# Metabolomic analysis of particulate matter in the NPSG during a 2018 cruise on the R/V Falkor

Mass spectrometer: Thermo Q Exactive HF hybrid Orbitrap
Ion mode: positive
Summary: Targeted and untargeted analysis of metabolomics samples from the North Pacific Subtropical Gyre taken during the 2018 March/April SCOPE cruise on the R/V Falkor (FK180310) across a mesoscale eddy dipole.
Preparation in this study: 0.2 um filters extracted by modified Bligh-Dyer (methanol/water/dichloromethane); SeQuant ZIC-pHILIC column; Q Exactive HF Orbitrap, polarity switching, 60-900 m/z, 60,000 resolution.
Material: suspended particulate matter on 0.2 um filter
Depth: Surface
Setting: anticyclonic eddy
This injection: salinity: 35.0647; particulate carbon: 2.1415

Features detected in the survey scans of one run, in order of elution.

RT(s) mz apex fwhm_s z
733 272.149 4.2e4 35 -
733 232.118 3.9e4 15 -
734 202.108 4.5e4 56 -
734 154.948 4.1e4 17 -
735 160.097 4.1e4 19 -
736 175.112 4.6e4 25 -
736 297.170 4.4e4 20 -
736 178.123 4.3e4 55 -
737 299.149 6.1e4 51 -
737 410.239 5.0e4 33 -
737 183.113 4.4e4 15 -
737 227.212 3.9e4 18 -
738 95.050 8.1e4 45 -
738 163.075 6.0e4 202 -
738 143.030 1.1e5 191 -
738 183.036 5.1e4 22 -
738 251.164 4.5e4 12 -
738 91.543 4.5e4 6 -
738 216.123 4.1e4 15 -
738 227.091 4.0e4 15 -
739 143.067 6.4e4 90 -
739 256.264 4.1e4 10 -
740 313.144 5.6e4 85 -
740 264.181 4.5e4 9 -
740 330.191 4.1e4 25 -
740 357.098 4.0e4 33 -
740 404.228 4.0e4 25 -
740 137.056 3.9e4 18 -
741 163.033 3.6e5 4 -
741 96.958 2.2e5 4 -
741 223.987 1.3e5 53 -
741 80.980 1.2e5 5 -
741 149.096 8.7e4 296 -
741 366.212 6.4e4 93 -
741 223.021 5.6e4 6 -
741 303.959 5.4e4 26 -
741 103.087 4.8e4 13 -
741 96.089 4.2e4 42 -
741 203.092 4.2e4 10 -
742 246.170 9.9e4 341 -
742 165.114 5.3e4 21 -
742 315.180 5.1e4 41 -
742 152.047 5.0e4 30 -
742 253.180 4.5e4 34 -
743 63.064 1.6e5 88 -
743 119.069 4.3e4 25 -
745 113.096 5.9e4 101 -
745 328.978 4.1e4 15 -
747 140.082 5.8e4 61 -
747 259.118 5.2e4 23 -
747 144.052 4.4e4 5 -
747 130.967 4.0e4 8 -
747 275.149 3.9e4 33 -
748 232.118 4.7e4 15 -
748 284.295 4.0e4 11 -
748 106.038 4.0e4 10 -
748 142.048 3.9e4 16 -
749 288.181 1.0e5 336 -
749 182.024 9.2e4 114 -
749 327.180 3.9e4 20 -
749 130.050 3.9e4 18 -
750 273.170 4.2e4 9 -
751 83.050 4.9e4 53 -
752 233.981 5.6e4 114 -
753 332.207 8.7e4 205 -
753 235.913 7.9e4 164 -
753 266.160 5.4e4 42 -
753 196.097 4.5e4 41 -
753 232.984 4.2e4 33 -
754 147.117 4.6e4 35 -
754 136.076 4.2e4 15 -
754 139.087 4.1e4 10 -
756 154.123 5.9e4 35 -
756 418.243 4.8e4 32 -
756 256.264 4.5e4 13 -
756 158.165 4.4e4 35 -
756 184.105 4.4e4 21 -
756 140.067 4.3e4 42 -
756 422.239 3.9e4 17 -
757 115.076 3.2e5 535 -
757 99.081 1.2e5 430 -
757 316.176 5.5e4 157 -
757 251.128 5.2e4 134 -
757 337.205 5.1e4 17 -
757 183.035 4.5e4 24 -
757 110.009 4.3e4 33 -
758 216.006 5.5e4 55 -
758 390.249 5.3e4 57 -
758 253.965 5.1e4 73 -
758 308.207 4.8e4 56 -
758 310.310 4.8e4 40 -
758 187.144 4.2e4 27 -
758 192.062 7.2e4 202 -
758 151.148 6.3e4 204 -
758 390.212 4.7e4 53 -
758 303.959 4.6e4 20 -
758 136.022 4.2e4 24 -
758 160.097 4.0e4 26 -
759 338.217 5.4e4 141 -
759 83.038 5.3e4 38 -
759 87.056 4.5e4 45 -
759 90.056 4.1e4 30 -
759 84.045 4.0e4 26 -
760 138.055 3.9e4 22 -
760 128.019 3.9e4 8 -
761 231.983 1.6e5 169 -
761 165.064 1.2e5 21 -
761 144.052 4.9e4 14 -
762 304.212 5.1e4 15 -
762 179.054 5.0e4 39 -
762 227.212 4.7e4 19 -
762 152.082 4.6e4 31 -
762 360.238 4.5e4 44 -
762 394.244 4.4e4 19 -
763 233.915 1.0e5 325 -
763 182.078 6.7e4 198 -
763 196.133 4.9e4 23 -
763 198.149 4.6e4 29 -
763 336.326 4.1e4 43 -
764 140.997 5.0e4 60 -
764 108.081 4.9e4 57 -
764 214.144 3.9e4 10 -
765 156.102 7.3e4 210 -
765 153.033 6.8e4 151 -
765 261.133 4.8e4 39 -
765 241.155 4.8e4 105 -
766 127.076 1.8e5 530 -
766 172.133 5.1e4 108 -
766 173.117 4.7e4 34 -
766 226.107 4.4e4 11 -
766 280.176 4.3e4 17 -
767 83.086 4.4e4 19 -
767 126.035 4.4e4 12 -
767 378.249 4.3e4 17 -
768 152.036 6.2e4 163 -
768 109.076 5.1e4 32 -
768 64.017 3.0e5 4 -
770 167.013 4.6e4 11 -
771 130.967 4.8e4 28 -
771 154.948 4.3e4 15 -
771 101.028 4.2e4 33 -
772 85.077 9.2e4 32 -
772 185.154 4.7e4 53 -
772 256.264 4.2e4 8 -
772 330.191 4.1e4 5 -
773 144.052 4.5e4 7 -
777 225.207 5.7e4 67 -
777 318.155 4.1e4 8 -
778 282.970 1.0e5 5 -
778 165.114 4.4e4 17 -
778 104.082 6.2e4 153 -
779 304.977 9.7e4 12 -
779 226.976 8.3e4 6 -
779 244.975 6.9e4 5 -
779 243.978 6.4e4 6 -
779 149.060 5.0e4 74 -
779 332.170 4.5e4 6 -
780 350.964 7.0e4 5 -
780 400.912 5.8e4 5 -
781 369.051 8.2e4 23 -
781 327.994 6.5e4 7 -
781 349.968 6.4e4 10 -
781 205.998 6.2e4 10 -
781 324.943 4.8e4 5 -
782 153.091 2.8e5 526 -
782 165.091 1.6e5 477 -
782 194.085 1.1e5 81 -
782 255.123 9.8e4 118 -
782 154.086 9.4e4 330 -
782 168.102 6.9e4 190 -
782 175.112 5.4e4 21 -
782 177.091 5.4e4 206 -
782 251.164 5.2e4 22 -
782 143.107 4.6e4 22 -
782 251.128 4.3e4 6 -
783 386.931 1.5e5 54 -
783 385.935 1.3e5 52 -
783 340.945 1.2e5 52 -
783 177.127 8.3e4 222 -
783 130.159 8.1e4 17 -
783 223.097 6.0e4 78 -
783 191.107 5.7e4 34 -
784 220.024 1.5e5 44 -
784 585.864 1.2e5 4 -
784 195.102 1.1e5 355 -
784 209.117 1.0e5 228 -
784 274.165 9.7e4 362 -
784 269.138 7.7e4 284 -
784 121.966 7.0e4 165 -
784 341.196 6.4e4 72 -
784 225.149 5.6e4 142 -
785 369.943 2.0e5 23 -
785 283.283 1.0e5 26 -
785 110.060 9.3e4 347 -
785 241.107 6.9e4 268 -
785 701.863 6.3e4 27 -
785 219.978 6.3e4 35 -
785 112.084 6.1e4 168 -
785 228.131 6.0e4 9 -
785 184.105 4.3e4 18 -
786 236.985 3.2e5 47 -
786 139.112 1.7e5 458 -
786 243.123 1.4e5 287 -
786 685.827 9.2e4 24 -
786 261.997 7.5e4 55 -
786 579.871 7.2e4 16 -
786 364.962 6.3e4 7 -
786 199.133 5.5e4 193 -
786 137.060 5.2e4 97 -
787 464.877 1.2e5 25 -
787 498.863 1.1e5 33 -
787 223.133 8.2e4 257 -
787 178.997 7.3e4 36 -
787 83.038 6.9e4 26 -
787 229.107 6.4e4 150 -
787 253.949 6.1e4 20 -
787 655.832 5.9e4 13 -
788 482.966 3.3e5 20 -
788 179.010 3.2e5 4 -
788 700.865 3.2e5 26 -
788 585.876 3.1e5 4 -
788 597.960 3.0e5 24 -
788 179.981 2.9e5 52 -
788 73.532 2.4e5 53 -
788 712.953 1.8e5 9 -
788 120.957 1.6e5 4 -
788 213.099 1.3e5 57 -
788 702.860 1.3e5 26 -
788 373.898 1.1e5 9 -
788 499.824 9.4e4 45 -
788 167.071 9.1e4 53 -
788 486.859 8.4e4 13 -
788 90.526 8.1e4 35 -
788 310.310 6.4e4 66 -
788 297.170 6.3e4 43 -
788 396.901 5.0e4 10 -
789 111.039 2.1e5 36 -
789 241.004 1.5e5 47 -
789 815.857 1.4e5 27 -
789 310.953 1.3e5 24 -
789 270.975 1.2e5 24 -
789 279.961 1.2e5 35 -
789 423.899 1.1e5 37 -
789 880.488 1.0e5 18 -
789 262.034 9.7e4 48 -
789 294.992 9.2e4 25 -
789 699.808 8.7e4 27 -
789 197.992 8.2e4 53 -
789 151.123 8.1e4 265 -
789 626.889 5.9e4 24 -
789 153.074 5.8e4 9 -
789 177.054 5.6e4 18 -
790 708.997 3.0e5 15 -
790 103.051 2.2e5 28 -
790 609.863 2.0e5 26 1
790 135.032 1.6e5 25 -
790 294.938 1.5e5 40 -
790 122.547 1.4e5 25 -
790 683.830 1.3e5 25 -
790 570.833 1.0e5 24 -
790 816.949 9.4e4 14 -
790 95.048 9.2e4 26 -
790 587.861 8.2e4 23 -
790 269.926 7.4e4 34 -
790 875.445 7.0e4 9 -
790 353.056 6.7e4 29 -
790 335.964 6.3e4 18 -
790 424.895 6.3e4 13 -
790 163.968 6.0e4 13 -
790 404.987 5.8e4 23 -
791 711.892 3.3e5 23 -
791 511.896 3.1e5 26 1
791 575.977 2.5e5 18 -
791 699.908 2.4e5 23 -
791 460.983 2.4e5 19 -
791 584.913 2.2e5 23 -
791 369.955 2.2e5 24 -
791 650.501 2.1e5 12 1
791 568.836 1.9e5 22 -
791 368.905 1.7e5 26 -
791 249.020 1.4e5 25 -
791 345.989 1.2e5 18 -
791 535.896 1.2e5 25 -
791 364.014 1.2e5 23 -
791 713.888 1.0e5 21 -
791 551.873 1.0e5 34 -
791 563.893 1.0e5 21 -
791 354.924 9.8e4 25 -
791 817.948 9.4e4 13 -
791 827.946 8.2e4 23 -
791 577.973 7.8e4 15 -
791 537.893 6.7e4 20 -
791 235.938 6.4e4 36 -
791 299.149 6.1e4 5 -
791 228.131 6.0e4 13 -
791 716.838 5.8e4 10 -
791 179.143 5.5e4 161 -
791 162.971 5.0e4 11 -
792 370.939 3.3e5 24 -
792 407.936 3.1e5 26 -
792 765.495 2.5e5 14 1
792 510.846 2.2e5 36 -
792 483.899 1.9e5 23 -
792 881.488 1.5e5 14 -
792 598.893 1.5e5 20 -
792 461.928 1.4e5 40 1
792 134.027 1.4e5 25 -
792 254.962 1.4e5 27 -
792 134.025 1.3e5 25 -
792 436.879 1.3e5 46 -
792 250.026 1.3e5 24 -
792 814.902 1.2e5 21 -
792 584.814 1.0e5 33 -
792 374.932 7.8e4 25 -
792 759.452 7.1e4 15 -
792 798.824 6.9e4 20 -
792 702.954 6.7e4 7 -
792 711.991 6.0e4 4 -
792 243.978 4.8e4 9 -
792 178.123 4.6e4 12 -
793 450.895 2.1e5 24 -
793 232.991 2.1e5 23 -
793 394.955 1.6e5 26 -
793 368.958 1.5e5 22 -
793 295.987 1.4e5 27 -
793 535.507 1.4e5 12 1
793 817.852 1.1e5 25 -
793 678.887 1.1e5 24 -
793 512.844 8.2e4 30 -
793 512.879 7.7e4 15 -
793 251.916 7.1e4 19 -
793 91.030 5.2e4 13 -
794 583.916 1.8e5 23 -
794 177.948 1.6e5 52 -
794 395.950 1.5e5 20 -
794 826.886 1.2e5 23 -
794 625.840 1.0e5 22 -
794 477.906 9.5e4 43 -
794 247.025 9.0e4 44 -
794 813.905 8.9e4 24 -
794 91.543 8.6e4 38 -
794 98.061 7.0e4 384 -
794 760.452 6.1e4 4 -
794 409.932 6.0e4 13 -
794 701.956 6.0e4 14 -
795 874.446 6.1e4 11 -
795 191.107 4.4e4 10 -
797 206.991 6.6e4 58 -
797 690.970 5.9e4 8 -
797 98.097 5.1e4 13 -
797 284.295 4.9e4 37 -
798 161.971 3.5e5 56 -
798 95.546 9.2e4 33 -
798 211.097 8.5e4 135 -
798 163.075 4.5e4 16 -
799 280.264 1.2e5 318 -
799 253.965 9.6e4 27 -
799 585.862 8.6e4 9 -
799 115.557 5.9e4 20 -
799 163.968 5.1e4 5 -
799 227.329 5.0e4 13 -
800 280.958 1.0e5 27 -
800 278.969 7.8e4 25 -
800 147.984 5.3e4 11 -
800 424.896 5.2e4 17 -
800 84.056 4.8e4 6 -
800 130.050 4.7e4 11 -
801 124.084 1.3e5 466 -
801 95.050 7.9e4 27 -
801 364.233 6.2e4 6 -
802 162.972 5.2e4 8 -
804 292.014 3.0e5 57 -
804 225.112 1.3e5 287 -
804 365.958 8.8e4 53 -
804 299.149 6.7e4 45 -
804 90.092 5.3e4 6 -
805 302.196 6.1e4 11 -
805 341.196 6.0e4 50 -
805 325.201 4.7e4 7 -
805 112.084 4.7e4 16 -
805 64.017 2.6e5 4 -
805 276.196 2.1e5 472 -
805 299.931 2.0e5 5 -
805 355.887 1.6e5 4 -
805 120.957 1.1e5 4 -
805 587.871 9.6e4 24 -
805 516.851 8.2e4 9 -
805 486.859 7.5e4 16 -
805 228.123 5.7e4 49 -
805 165.064 5.5e4 28 -
805 364.197 5.4e4 9 -
805 306.155 5.2e4 8 -
805 137.060 5.1e4 9 -
807 225.149 6.0e4 135 -
807 182.045 7.1e4 60 -
810 213.149 9.4e4 288 -
810 379.938 8.5e4 57 -
810 364.962 7.4e4 47 -
810 125.020 4.9e4 6 -
811 141.091 2.1e5 532 -
